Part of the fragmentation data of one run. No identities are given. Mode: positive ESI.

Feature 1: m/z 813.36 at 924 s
{95.18, 5}
{107.16, 3}
{107.22, 4}
{112.99, 4}
{114.27, 4}
{115.88, 4}
{122.16, 4}
{139.70, 5}
{143.61, 5}
{153.64, 5}
{173.29, 5}
{173.52, 7}
{173.54, 23}
{173.55, 11}
{173.57, 5}
{181.78, 6}
{185.21, 5}
{189.85, 6}
{202.22, 5}
{213.07, 5}
{239.30, 6}
{258.06, 6}
{264.96, 5}
{313.58, 94}
{314.59, 26}
{497.80, 8}
{539.82, 14}
{547.77, 7}
{552.05, 35}
{553.05, 19}
{588.05, 12}
{627.82, 6}
{725.37, 6}
{727.21, 7}
{813.36, 100}

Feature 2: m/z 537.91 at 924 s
{173.55, 2}
{225.33, 12}
{226.34, 1}
{281.41, 2}
{281.57, 10}
{282.56, 32}
{283.56, 3}
{299.60, 10}
{313.58, 2}
{537.91, 100}
{538.07, 10}

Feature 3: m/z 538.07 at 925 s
{173.54, 2}
{225.33, 10}
{281.41, 1}
{281.57, 15}
{282.56, 41}
{283.56, 8}
{299.60, 15}
{300.61, 4}
{313.58, 2}
{537.91, 100}
{538.07, 19}

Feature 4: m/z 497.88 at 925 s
{81.15, 7}
{85.19, 6}
{89.15, 58}
{95.18, 8}
{97.20, 10}
{125.22, 22}
{133.22, 53}
{134.22, 12}
{146.85, 6}
{173.53, 6}
{173.55, 16}
{177.29, 16}
{203.33, 21}
{279.54, 6}
{283.46, 100}
{284.46, 54}
{327.53, 7}
{396.26, 6}
{443.04, 5}
{480.87, 6}
{497.88, 79}
{497.92, 10}

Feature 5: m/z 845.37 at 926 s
{94.04, 3}
{173.54, 5}
{313.58, 3}
{335.55, 4}
{497.80, 26}
{553.85, 7}
{684.11, 15}
{696.12, 23}
{710.15, 3}
{792.31, 7}
{810.34, 100}

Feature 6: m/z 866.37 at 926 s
{92.51, 8}
{103.52, 11}
{111.25, 10}
{114.39, 9}
{119.31, 10}
{126.34, 10}
{130.75, 10}
{131.09, 11}
{133.18, 12}
{157.60, 14}
{169.83, 14}
{173.53, 20}
{173.54, 100}
{173.55, 54}
{173.56, 21}
{173.57, 14}
{176.25, 13}
{197.24, 13}
{198.94, 13}
{213.54, 18}
{272.16, 16}
{302.22, 15}
{310.33, 14}
{311.92, 15}
{313.58, 33}
{423.70, 17}
{497.80, 15}
{584.84, 19}

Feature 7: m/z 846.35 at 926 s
{94.15, 3}
{173.54, 8}
{313.58, 5}
{335.55, 8}
{497.80, 41}
{498.81, 16}
{553.85, 8}
{554.85, 4}
{670.08, 3}
{684.11, 16}
{685.12, 12}
{696.12, 14}
{697.13, 11}
{792.31, 5}
{793.32, 6}
{810.34, 72}
{811.35, 86}
{846.36, 100}

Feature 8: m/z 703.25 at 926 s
{228.46, 16}
{266.55, 15}
{267.55, 3}
{284.58, 29}
{285.58, 6}
{302.60, 8}
{476.96, 5}
{494.98, 100}
{495.99, 42}
{513.01, 68}
{514.02, 32}
{685.22, 3}

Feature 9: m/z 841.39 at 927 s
{95.18, 5}
{133.23, 4}
{161.29, 3}
{173.54, 12}
{241.43, 5}
{259.46, 11}
{277.49, 7}
{313.50, 7}
{313.58, 100}
{314.59, 29}
{333.57, 7}
{387.61, 41}
{388.62, 13}
{497.80, 4}
{590.07, 25}
{591.07, 22}
{626.08, 37}
{627.08, 34}
{841.39, 3}

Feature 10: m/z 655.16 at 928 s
{80.23, 5}
{83.28, 4}
{89.15, 8}
{97.20, 5}
{98.08, 5}
{103.43, 5}
{131.70, 5}
{144.24, 5}
{173.53, 13}
{173.55, 23}
{173.56, 5}
{173.89, 5}
{186.55, 6}
{311.60, 100}
{312.61, 24}
{313.58, 8}
{444.73, 5}
{617.72, 5}
{638.12, 7}
{655.16, 8}

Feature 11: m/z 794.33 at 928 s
{88.26, 1}
{88.26, 2}
{88.37, 1}
{173.54, 6}
{319.54, 3}
{386.79, 1}
{497.80, 17}
{498.81, 4}
{537.84, 4}
{538.84, 2}
{726.26, 3}
{727.26, 1}
{794.33, 100}
{794.42, 1}

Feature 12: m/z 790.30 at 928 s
{89.15, 3}
{95.18, 3}
{98.08, 2}
{121.22, 4}
{122.98, 2}
{135.25, 2}
{173.54, 17}
{173.55, 5}
{177.29, 2}
{186.64, 3}
{222.70, 3}
{232.08, 3}
{233.46, 6}
{234.46, 4}
{261.80, 3}
{263.57, 3}
{285.89, 4}
{313.58, 27}
{314.59, 27}
{326.39, 3}
{353.62, 9}
{354.62, 7}
{495.78, 14}
{496.79, 4}
{535.82, 5}
{591.95, 3}
{592.09, 14}
{593.09, 65}
{594.09, 18}
{749.24, 14}
{750.24, 8}
{790.30, 100}

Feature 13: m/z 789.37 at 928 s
{95.18, 5}
{121.22, 4}
{135.25, 7}
{149.28, 5}
{167.31, 6}
{173.54, 5}
{173.55, 17}
{233.46, 8}
{243.45, 3}
{261.48, 4}
{313.58, 71}
{314.59, 14}
{353.62, 18}
{354.62, 5}
{495.78, 10}
{535.82, 5}
{592.08, 100}
{593.09, 61}
{749.24, 14}

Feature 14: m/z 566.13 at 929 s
{281.57, 32}
{282.56, 100}
{283.56, 22}
{299.60, 32}
{300.61, 7}
{309.63, 29}
{310.62, 98}
{311.62, 25}
{327.66, 28}
{328.67, 8}
{566.13, 49}

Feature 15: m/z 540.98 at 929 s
{84.90, 3}
{89.15, 77}
{93.16, 4}
{109.21, 4}
{123.91, 3}
{133.22, 75}
{134.22, 7}
{163.19, 4}
{166.55, 4}
{173.54, 6}
{173.55, 19}
{177.29, 20}
{221.36, 6}
{223.96, 3}
{239.39, 5}
{255.48, 4}
{283.46, 4}
{292.21, 3}
{327.50, 7}
{327.53, 100}
{328.53, 22}
{411.03, 4}
{524.48, 4}
{524.95, 5}
{540.92, 11}
{540.98, 13}

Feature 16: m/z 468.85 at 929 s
{89.15, 72}
{133.22, 58}
{134.22, 3}
{177.29, 19}
{195.32, 6}
{239.39, 10}
{283.46, 100}
{284.46, 11}
{451.81, 10}
{468.85, 6}

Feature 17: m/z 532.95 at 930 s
{71.16, 6}
{83.17, 7}
{97.20, 13}
{105.10, 6}
{125.22, 20}
{135.21, 6}
{151.25, 7}
{153.24, 7}
{171.27, 6}
{173.55, 15}
{189.30, 13}
{203.33, 28}
{227.35, 13}
{259.41, 79}
{260.41, 9}
{313.58, 100}
{314.59, 29}
{497.88, 43}
{498.88, 20}
{532.92, 6}

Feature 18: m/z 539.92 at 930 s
{89.15, 76}
{133.22, 70}
{173.53, 4}
{173.54, 20}
{177.29, 17}
{197.39, 5}
{239.39, 4}
{282.56, 11}
{282.58, 5}
{283.46, 7}
{283.56, 13}
{283.58, 6}
{284.57, 14}
{300.61, 7}
{301.61, 4}
{327.53, 100}
{409.05, 3}
{424.03, 4}
{523.94, 6}
{539.92, 30}
{540.08, 17}

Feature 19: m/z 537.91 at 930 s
{173.54, 4}
{225.33, 10}
{281.41, 4}
{281.57, 34}
{282.56, 100}
{283.56, 7}
{299.60, 33}
{537.91, 70}
{538.07, 41}

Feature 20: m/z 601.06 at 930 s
{77.66, 5}
{84.20, 6}
{87.13, 9}
{89.15, 100}
{90.48, 5}
{130.22, 8}
{133.22, 98}
{137.71, 5}
{173.54, 47}
{173.55, 19}
{177.29, 24}
{214.88, 5}
{223.86, 6}
{273.46, 6}
{289.47, 6}
{301.32, 6}
{313.58, 9}
{327.52, 6}
{371.59, 11}
{415.67, 71}
{416.67, 15}
{416.71, 5}
{433.75, 5}
{511.92, 5}
{560.07, 22}
{561.08, 19}
{584.02, 16}
{601.06, 28}

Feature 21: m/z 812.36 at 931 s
{90.26, 1}
{90.26, 2}
{90.37, 1}
{90.38, 2}
{95.18, 1}
{134.64, 1}
{135.31, 1}
{143.61, 1}
{146.83, 1}
{146.84, 2}
{146.85, 2}
{146.87, 1}
{153.64, 1}
{170.17, 1}
{173.54, 2}
{173.55, 1}
{176.56, 1}
{178.97, 1}
{214.58, 2}
{240.57, 2}
{258.87, 2}
{313.58, 34}
{337.57, 2}
{344.80, 2}
{465.71, 3}
{480.94, 2}
{497.80, 12}
{498.81, 3}
{519.89, 3}
{539.82, 5}
{552.05, 16}
{555.87, 5}
{556.87, 2}
{812.36, 100}

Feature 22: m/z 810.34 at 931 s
{90.04, 2}
{90.15, 1}
{90.15, 1}
{92.11, 1}
{95.18, 1}
{102.36, 1}
{103.43, 2}
{109.91, 1}
{111.64, 1}
{113.31, 1}
{118.86, 2}
{133.22, 1}
{153.25, 2}
{165.14, 2}
{173.54, 16}
{255.48, 3}
{283.69, 2}
{311.60, 5}
{313.58, 8}
{314.59, 3}
{335.55, 4}
{369.23, 2}
{425.68, 2}
{448.33, 3}
{497.80, 16}
{498.81, 5}
{529.38, 2}
{553.84, 6}
{554.85, 3}
{659.83, 2}
{670.08, 5}
{689.38, 2}
{725.25, 5}
{726.26, 6}
{780.33, 2}
{810.34, 100}

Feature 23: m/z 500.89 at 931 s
{89.15, 3}
{173.54, 17}
{313.56, 4}
{313.58, 100}
{314.59, 24}
{500.90, 5}

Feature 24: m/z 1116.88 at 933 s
{112.93, 4}
{129.36, 4}
{139.66, 4}
{141.66, 4}
{150.11, 4}
{160.35, 4}
{167.10, 6}
{168.40, 5}
{173.54, 9}
{173.55, 11}
{201.98, 6}
{211.44, 6}
{235.92, 6}
{336.92, 6}
{507.95, 6}
{569.95, 100}
{570.95, 76}
{611.01, 25}
{612.02, 25}
{730.11, 7}
{828.66, 8}
{1109.44, 7}

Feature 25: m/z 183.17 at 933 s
{59.99, 28}
{60.80, 4}
{76.51, 3}
{101.06, 21}
{106.67, 3}
{114.08, 14}
{116.94, 3}
{119.09, 100}
{129.09, 3}
{135.41, 4}
{141.13, 3}
{142.12, 77}
{146.85, 5}
{146.85, 4}
{173.55, 7}
{183.37, 9}

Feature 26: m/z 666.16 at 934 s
{85.95, 1}
{127.80, 1}
{131.33, 1}
{173.54, 10}
{173.55, 5}
{210.52, 1}
{216.85, 1}
{244.43, 1}
{251.26, 1}
{286.76, 1}
{313.58, 2}
{317.52, 1}
{323.19, 1}
{337.59, 2}
{348.88, 1}
{352.57, 1}
{353.58, 8}
{409.66, 2}
{452.77, 1}
{458.20, 1}
{467.00, 1}
{519.06, 1}
{536.78, 1}
{552.79, 1}
{579.12, 1}
{666.16, 100}

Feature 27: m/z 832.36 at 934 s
{92.56, 5}
{93.14, 6}
{95.83, 5}
{99.80, 5}
{101.50, 5}
{101.94, 5}
{171.91, 9}
{173.54, 100}
{188.47, 9}
{216.54, 9}
{222.59, 10}
{230.83, 8}
{313.58, 21}
{313.60, 9}
{319.37, 10}
{355.42, 11}
{443.53, 10}
{448.59, 10}
{497.80, 31}
{498.81, 16}
{796.35, 62}
{797.35, 75}
{814.28, 11}
{832.37, 45}

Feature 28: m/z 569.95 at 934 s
{89.15, 62}
{133.22, 59}
{146.85, 4}
{177.29, 21}
{221.36, 4}
{239.39, 4}
{283.46, 5}
{327.53, 6}
{371.60, 100}
{553.98, 8}

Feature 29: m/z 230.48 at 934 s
{57.13, 6}
{58.12, 59}
{59.61, 6}
{74.56, 5}
{84.52, 5}
{101.14, 5}
{120.37, 6}
{122.09, 12}
{137.99, 5}
{144.12, 8}
{145.13, 5}
{159.09, 6}
{173.54, 32}
{173.55, 10}
{189.17, 8}
{230.48, 100}

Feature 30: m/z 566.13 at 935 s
{281.57, 32}
{282.56, 100}
{283.56, 19}
{299.60, 32}
{300.61, 8}
{309.63, 31}
{310.62, 95}
{311.62, 23}
{327.66, 31}
{328.67, 8}
{566.13, 62}

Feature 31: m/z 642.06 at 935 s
{85.11, 1}
{97.12, 1}
{145.19, 1}
{173.55, 3}
{185.23, 1}
{313.58, 3}
{385.56, 8}
{386.57, 1}
{497.80, 15}
{498.81, 4}
{642.06, 100}

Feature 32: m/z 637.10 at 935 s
{95.18, 5}
{109.21, 5}
{127.24, 8}
{145.27, 4}
{173.54, 3}
{201.35, 92}
{202.35, 10}
{239.47, 3}
{313.58, 100}
{314.59, 18}
{439.81, 99}
{440.82, 30}
{592.17, 3}

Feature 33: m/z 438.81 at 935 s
{89.15, 48}
{130.22, 4}
{133.22, 45}
{151.25, 5}
{173.54, 6}
{177.29, 9}
{195.32, 5}
{239.39, 100}
{240.39, 10}
{357.50, 8}
{398.57, 4}
{421.77, 6}

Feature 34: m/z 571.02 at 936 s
{87.13, 3}
{89.15, 81}
{90.15, 4}
{133.22, 75}
{134.22, 7}
{173.54, 26}
{177.29, 25}
{221.36, 5}
{221.69, 3}
{283.46, 5}
{327.52, 5}
{371.60, 100}
{372.60, 25}
{553.98, 6}
{571.02, 27}

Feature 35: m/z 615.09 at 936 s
{77.11, 3}
{87.13, 7}
{87.43, 4}
{89.15, 97}
{91.06, 4}
{94.14, 4}
{95.18, 4}
{133.22, 100}
{134.22, 7}
{142.84, 4}
{146.85, 5}
{146.86, 5}
{146.86, 4}
{169.66, 4}
{173.54, 6}
{177.29, 27}
{193.12, 4}
{220.95, 4}
{301.79, 4}
{332.90, 4}
{341.54, 4}
{371.60, 5}
{415.67, 89}
{416.67, 14}
{598.05, 4}
{615.09, 38}

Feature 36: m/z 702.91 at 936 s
{91.15, 6}
{114.19, 27}
{167.22, 9}
{190.26, 10}
{223.28, 33}
{224.29, 5}
{225.27, 15}
{239.33, 4}
{264.35, 4}
{269.24, 3}
{285.29, 32}
{286.29, 7}
{297.38, 14}
{298.38, 4}
{299.36, 47}
{300.36, 10}
{308.33, 4}
{322.40, 8}
{326.36, 5}
{355.42, 100}
{356.42, 29}
{359.38, 51}
{360.39, 14}
{371.47, 49}
{372.47, 18}
{373.45, 6}
{382.42, 10}
{383.42, 3}
{429.51, 38}
{430.52, 15}
{445.56, 19}
{446.56, 9}

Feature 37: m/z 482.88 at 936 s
{89.15, 85}
{130.22, 4}
{133.22, 65}
{173.54, 4}
{177.29, 18}
{195.32, 4}
{239.39, 5}
{283.46, 100}
{284.46, 12}
{465.84, 7}
{482.88, 6}

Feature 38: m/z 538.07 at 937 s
{173.55, 4}
{281.57, 37}
{282.56, 100}
{283.56, 23}
{299.60, 39}
{300.61, 9}
{538.07, 43}

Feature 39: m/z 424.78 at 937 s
{85.19, 3}
{89.15, 48}
{133.22, 39}
{151.25, 4}
{173.54, 13}
{177.29, 6}
{195.32, 10}
{239.39, 100}
{240.39, 8}
{407.74, 7}

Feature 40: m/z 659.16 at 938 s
{80.03, 5}
{87.28, 5}
{89.15, 91}
{95.18, 7}
{130.22, 9}
{133.22, 100}
{134.22, 7}
{143.08, 6}
{173.54, 62}
{177.29, 25}
{180.41, 6}
{195.01, 5}
{210.20, 5}
{275.47, 9}
{283.46, 5}
{293.50, 8}
{295.29, 5}
{313.58, 26}
{314.59, 11}
{331.42, 9}
{347.78, 5}
{381.51, 14}
{415.67, 5}
{459.74, 82}
{460.74, 14}
{489.88, 4}
{516.23, 5}
{592.09, 7}
{606.08, 10}
{624.11, 13}
{625.11, 9}
{642.15, 6}
{659.16, 53}

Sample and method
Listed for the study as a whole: Synechococcus, environmental samples
Mass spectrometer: Orbitrap ID-X
Preparation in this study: Solid-phase extraction (PPL) of marine DOM and algal extracts; LC-MS/MS on Orbitrap ID-X, positive mode, data-dependent MS2.
This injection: method: Orbitrap ID-X, positive mode, MS2; extract: PPL solid-phase extraction; material: algal extract
Dataset: DOM Interlab-LCMS 2021 - lab13
